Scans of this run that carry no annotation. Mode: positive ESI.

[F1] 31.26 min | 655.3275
{203.9720, 10};{256.8447, 3};{256.9129, 3};{347.0944, 8};{391.2839, 5};{405.1354, 13};{449.0554, 6};{493.2755, 100};{494.2788, 17};{646.6413, 3}

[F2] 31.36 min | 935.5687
{493.2760, 8};{521.3083, 3};{655.3277, 100};{656.3312, 27};{657.3444, 5};{683.3590, 41};{684.3626, 12};{773.5143, 11};{774.5172, 5}

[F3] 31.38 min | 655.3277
{201.1323, 4};{203.9685, 12};{347.0937, 5};{389.3126, 3};{391.2838, 5};{405.1363, 15};{449.0697, 4};{493.2760, 100};{494.2794, 23};{646.6521, 3}

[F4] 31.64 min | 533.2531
{433.2378, 11};{434.2409, 19};{460.2247, 14};{461.2309, 74};{462.2356, 100};{476.2560, 14};{477.2601, 32};{478.2669, 19};{505.2553, 11};{506.2616, 7}

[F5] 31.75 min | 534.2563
{203.9650, 8};{434.2412, 17};{461.2299, 36};{462.2356, 100};{463.2390, 15};{477.2595, 26};{478.2664, 20};{490.2671, 6};{505.2546, 9};{506.2614, 8}

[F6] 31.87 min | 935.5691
{493.2770, 8};{655.3276, 100};{656.3310, 28};{657.3440, 12};{658.3481, 3};{681.3423, 4};{683.3585, 38};{684.3630, 12};{773.5140, 11};{774.5161, 5}

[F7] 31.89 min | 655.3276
{201.1314, 7};{203.9650, 19};{256.9269, 5};{294.0692, 6};{347.0950, 8};{391.2819, 6};{405.1357, 14};{449.0868, 8};{493.2760, 100};{494.2787, 19}

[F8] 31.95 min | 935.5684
{493.2769, 6};{655.3279, 100};{656.3314, 28};{657.3441, 15};{658.3472, 6};{681.3439, 6};{683.3591, 38};{684.3625, 12};{773.5152, 14};{774.5197, 5}

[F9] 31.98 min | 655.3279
{201.1330, 6};{203.9654, 21};{293.9997, 6};{347.0951, 6};{405.1348, 13};{449.0857, 7};{493.2760, 100};{494.2792, 23};{617.8091, 8};{646.6769, 8}

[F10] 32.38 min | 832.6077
{236.1490, 4};{449.0469, 3};{502.3513, 86};{503.3546, 22};{520.3615, 100};{521.3651, 26};{530.3821, 50};{531.3858, 14};{548.3928, 33};{549.3965, 8}

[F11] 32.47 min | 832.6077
{236.1489, 5};{449.0635, 3};{502.3515, 87};{503.3551, 22};{520.3616, 100};{521.3651, 24};{530.3824, 50};{531.3856, 14};{548.3931, 28};{549.3964, 8}

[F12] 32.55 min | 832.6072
{236.1490, 5};{502.3515, 83};{503.3549, 23};{520.3616, 100};{521.3652, 25};{530.3824, 48};{531.3860, 15};{548.3935, 30};{549.3963, 6}

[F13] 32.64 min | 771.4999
{203.9699, 8};{449.0724, 3};{491.2602, 76};{492.2638, 18};{493.2758, 100};{494.2796, 20};{519.2913, 38};{520.2942, 9};{521.3070, 30};{522.3106, 7}

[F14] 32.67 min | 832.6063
{236.1487, 4};{502.3513, 80};{503.3549, 25};{520.3615, 100};{521.3651, 29};{522.3679, 4};{530.3823, 47};{531.3857, 16};{548.3928, 28};{549.3960, 10}

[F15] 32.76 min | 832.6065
{236.1490, 3};{502.3513, 81};{503.3547, 25};{520.3615, 100};{521.3650, 28};{522.3672, 3};{530.3823, 46};{531.3855, 16};{548.3927, 29};{549.3959, 9}

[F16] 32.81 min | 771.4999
{203.9678, 5};{449.0550, 2};{491.2601, 100};{492.2638, 21};{493.2758, 65};{494.2795, 15};{519.2914, 27};{520.2952, 5};{521.3070, 40};{522.3099, 9}

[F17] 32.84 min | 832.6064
{236.1488, 4};{502.3513, 83};{503.3551, 26};{520.3615, 100};{521.3651, 32};{522.3675, 4};{530.3824, 50};{531.3860, 16};{548.3931, 33};{549.3963, 11}

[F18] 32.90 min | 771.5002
{203.9678, 5};{491.2603, 100};{492.2638, 22};{493.2758, 54};{494.2795, 12};{519.2916, 19};{520.2946, 5};{521.3069, 42};{522.3105, 10};{609.4512, 2}

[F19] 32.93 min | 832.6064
{236.1492, 4};{502.3517, 78};{503.3553, 27};{520.3618, 100};{521.3655, 30};{522.3677, 4};{530.3826, 46};{531.3861, 15};{548.3932, 32};{549.3965, 10}

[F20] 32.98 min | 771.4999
{203.9661, 4};{491.2602, 100};{492.2638, 22};{493.2757, 39};{494.2793, 9};{519.2917, 16};{520.2937, 3};{521.3069, 42};{522.3105, 10}

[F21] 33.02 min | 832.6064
{236.1485, 4};{502.3512, 79};{503.3548, 25};{520.3613, 100};{521.3649, 31};{522.3669, 4};{530.3822, 47};{531.3856, 14};{548.3926, 32};{549.3968, 11}

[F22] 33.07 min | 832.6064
{236.1490, 4};{502.3513, 88};{503.3548, 24};{520.3614, 100};{521.3649, 25};{530.3823, 48};{531.3857, 13};{548.3927, 33};{549.3960, 8}

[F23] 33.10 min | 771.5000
{203.9657, 5};{491.2602, 100};{492.2638, 21};{493.2759, 27};{494.2788, 5};{519.2915, 9};{520.2944, 2};{521.3071, 42};{522.3102, 9}

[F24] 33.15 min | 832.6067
{236.1493, 4};{502.3515, 89};{503.3554, 22};{520.3617, 100};{521.3652, 27};{530.3825, 51};{531.3864, 15};{548.3930, 32};{549.3967, 7}

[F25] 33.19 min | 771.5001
{203.9669, 5};{491.2604, 100};{492.2641, 21};{493.2764, 21};{494.2789, 4};{519.2910, 8};{520.2959, 2};{521.3076, 41};{522.3106, 9}

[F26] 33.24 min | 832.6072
{236.1490, 4};{502.3515, 89};{503.3552, 18};{520.3616, 100};{521.3652, 24};{530.3823, 47};{531.3864, 12};{548.3929, 27};{549.3966, 8}

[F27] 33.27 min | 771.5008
{203.9666, 6};{491.2602, 100};{492.2632, 19};{493.2755, 14};{494.2799, 4};{519.2917, 6};{521.3072, 41};{522.3101, 9}

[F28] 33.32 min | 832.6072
{236.1486, 3};{502.3517, 79};{503.3553, 25};{520.3619, 100};{521.3654, 29};{522.3686, 5};{530.3827, 42};{531.3868, 12};{548.3931, 28};{549.3968, 11}

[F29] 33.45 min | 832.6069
{449.0492, 4};{502.3517, 78};{503.3550, 25};{520.3619, 100};{521.3658, 32};{522.3697, 4};{530.3826, 41};{531.3860, 15};{548.3931, 33};{549.3967, 9}

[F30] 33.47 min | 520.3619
{201.1404, 3};{203.9684, 14};{204.0528, 3};{236.1482, 7};{256.9535, 3};{294.0690, 4};{389.2567, 4};{449.0520, 5};{502.3518, 100};{503.3557, 30}

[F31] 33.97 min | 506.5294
{201.1414, 3};{203.9784, 11};{204.0624, 4};{256.8837, 3};{268.2649, 3};{268.3001, 100};{269.3036, 14};{408.4174, 3};{436.4498, 3};{449.0648, 4}

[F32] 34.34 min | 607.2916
{203.8891, 2};{203.9749, 12};{255.0700, 2};{256.8515, 2};{329.9268, 3};{444.0670, 2};{449.0674, 5};{547.2706, 100};{548.2741, 39};{575.2689, 5}

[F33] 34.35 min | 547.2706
{203.9733, 22};{204.0583, 7};{294.0687, 7};{433.2393, 18};{449.0541, 9};{460.2265, 21};{461.2339, 100};{462.2379, 28};{473.2358, 7};{519.2746, 25}

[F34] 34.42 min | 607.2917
{201.1434, 3};{203.9745, 14};{217.2093, 3};{256.9193, 3};{256.9800, 3};{294.0076, 3};{449.0478, 6};{547.2709, 100};{548.2739, 37};{575.2673, 4}

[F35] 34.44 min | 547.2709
{203.9736, 32};{293.9118, 9};{433.2401, 21};{449.0428, 15};{460.2264, 17};{461.2340, 100};{462.2382, 29};{474.2430, 9};{519.2755, 33};{520.2778, 9}

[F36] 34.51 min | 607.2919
{201.1432, 5};{203.9765, 27};{204.0622, 7};{256.9145, 5};{291.0279, 5};{373.6570, 5};{449.0388, 9};{472.9087, 6};{547.2706, 100};{548.2744, 39}

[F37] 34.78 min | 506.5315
{203.9751, 14};{256.9421, 2};{268.3003, 100};{269.3036, 16};{293.9079, 2};{329.8985, 4};{408.4178, 2};{422.4344, 3};{449.0299, 5};{483.1137, 2}

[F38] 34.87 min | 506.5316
{201.1420, 3};{203.9780, 13};{204.0623, 3};{256.1365, 3};{256.8458, 3};{268.3004, 100};{269.3041, 15};{373.6682, 3};{389.2822, 3};{449.0468, 4}

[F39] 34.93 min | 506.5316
{203.9779, 12};{256.8527, 3};{256.8976, 3};{268.2993, 100};{269.3029, 12};{293.9197, 3};{293.9384, 3};{389.2526, 4};{449.0404, 4};{472.9114, 3}

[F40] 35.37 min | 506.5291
{201.1444, 4};{203.9755, 22};{256.8603, 6};{257.0174, 3};{268.2990, 100};{269.3019, 13};{329.9010, 5};{370.9398, 3};{449.0334, 6};{472.9579, 4}

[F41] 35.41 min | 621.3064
{201.1419, 3};{203.9757, 11};{204.0602, 3};{329.9026, 3};{389.2776, 4};{449.0351, 3};{561.2833, 100};{562.2868, 35};{589.2787, 7};{593.2738, 4}

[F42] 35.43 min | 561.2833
{203.9761, 33};{433.2353, 15};{449.0340, 10};{460.2229, 13};{461.2318, 100};{462.2360, 29};{473.2316, 10};{517.2599, 18};{533.2529, 71};{534.2559, 27}

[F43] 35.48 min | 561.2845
{203.9726, 10};{203.9807, 32};{433.2378, 17};{449.0501, 10};{460.2226, 9};{461.2325, 100};{462.2358, 31};{517.2606, 14};{533.2538, 79};{534.2560, 24}

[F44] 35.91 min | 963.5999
{329.9128, 3};{449.0477, 6};{497.3062, 7};{646.6282, 3};{659.3605, 100};{660.3640, 26};{707.3602, 31};{708.3631, 10};{801.5492, 10};{804.5754, 4}

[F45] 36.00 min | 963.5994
{449.0331, 4};{497.3093, 8};{646.5998, 3};{659.3609, 100};{660.3640, 28};{707.3613, 30};{708.3656, 10};{801.5441, 9};{802.5493, 5};{804.5857, 4}

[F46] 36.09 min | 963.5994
{449.0413, 3};{497.3080, 7};{659.3608, 100};{660.3642, 29};{661.0899, 2};{707.3613, 28};{708.3635, 7};{801.5477, 9};{802.5497, 2};{804.5869, 3}

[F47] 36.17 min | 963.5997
{449.0397, 3};{497.3080, 8};{545.3106, 2};{659.3611, 100};{660.3640, 27};{707.3609, 29};{708.3622, 9};{801.5485, 8};{802.5486, 3};{804.5895, 2}

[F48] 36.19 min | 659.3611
{201.1466, 7};{203.9795, 26};{256.8616, 6};{329.9081, 6};{347.0952, 6};{405.1371, 16};{449.0379, 11};{497.3087, 100};{498.3134, 22};{646.6202, 7}

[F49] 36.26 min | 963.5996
{329.9209, 3};{389.3050, 3};{449.0601, 3};{497.3096, 8};{659.3611, 100};{660.3641, 28};{707.3617, 29};{708.3648, 10};{801.5464, 8};{802.5518, 4}

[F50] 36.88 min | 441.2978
{166.0818, 3};{201.1457, 3};{203.8926, 4};{203.9764, 16};{204.0598, 3};{224.8925, 3};{256.7719, 3};{315.1573, 100};{316.1609, 18};{389.3239, 5}

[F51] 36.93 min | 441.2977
{189.0168, 4};{203.9808, 12};{256.9554, 2};{256.9709, 2};{293.9169, 2};{302.7033, 2};{315.1573, 100};{316.1607, 15};{329.9308, 3}

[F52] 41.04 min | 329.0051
{98.9842, 14};{174.9920, 33};{176.9890, 15};{195.1225, 3};{203.9743, 6};{250.9999, 48};{252.0033, 11};{252.9968, 100}

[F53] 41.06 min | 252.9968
{83.0603, 7};{98.9841, 100};{127.1070, 6};{148.1434, 6};{174.9920, 81};{176.9890, 72};{203.8886, 6};{203.9726, 36};{228.8521, 6};{229.1561, 6}

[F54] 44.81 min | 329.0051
{98.9841, 12};{174.9921, 32};{176.9890, 15};{195.1231, 3};{203.9652, 6};{250.9999, 49};{252.0032, 10};{252.9968, 100}

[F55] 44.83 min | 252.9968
{56.9516, 5};{63.0868, 5};{98.9842, 100};{174.9921, 78};{175.9641, 5};{176.9890, 70};{201.1262, 6};{203.1973, 5};{203.9645, 31};{243.7850, 4}

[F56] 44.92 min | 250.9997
{55.9326, 2};{98.9842, 79};{142.1513, 3};{142.8999, 2};{172.8991, 2};{174.9920, 100};{203.8828, 3};{203.9678, 15};{204.0528, 3};{247.2225, 3}

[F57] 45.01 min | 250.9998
{64.0727, 2};{98.9842, 72};{109.0306, 2};{136.0675, 2};{174.9921, 100};{201.1277, 3};{203.8825, 2};{203.9672, 13};{230.7923, 2};{237.2106, 2}

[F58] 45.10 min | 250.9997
{55.9309, 2};{60.0476, 2};{83.0604, 2};{97.9510, 2};{98.9841, 73};{134.9347, 3};{174.9920, 100};{201.1236, 3};{203.9657, 13}

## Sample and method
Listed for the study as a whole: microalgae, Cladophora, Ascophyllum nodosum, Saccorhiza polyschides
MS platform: LTQ Orbitrap
Run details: material: microalgal culture extract; extract: ethyl acetate; strain: CCAP 860-7
Study: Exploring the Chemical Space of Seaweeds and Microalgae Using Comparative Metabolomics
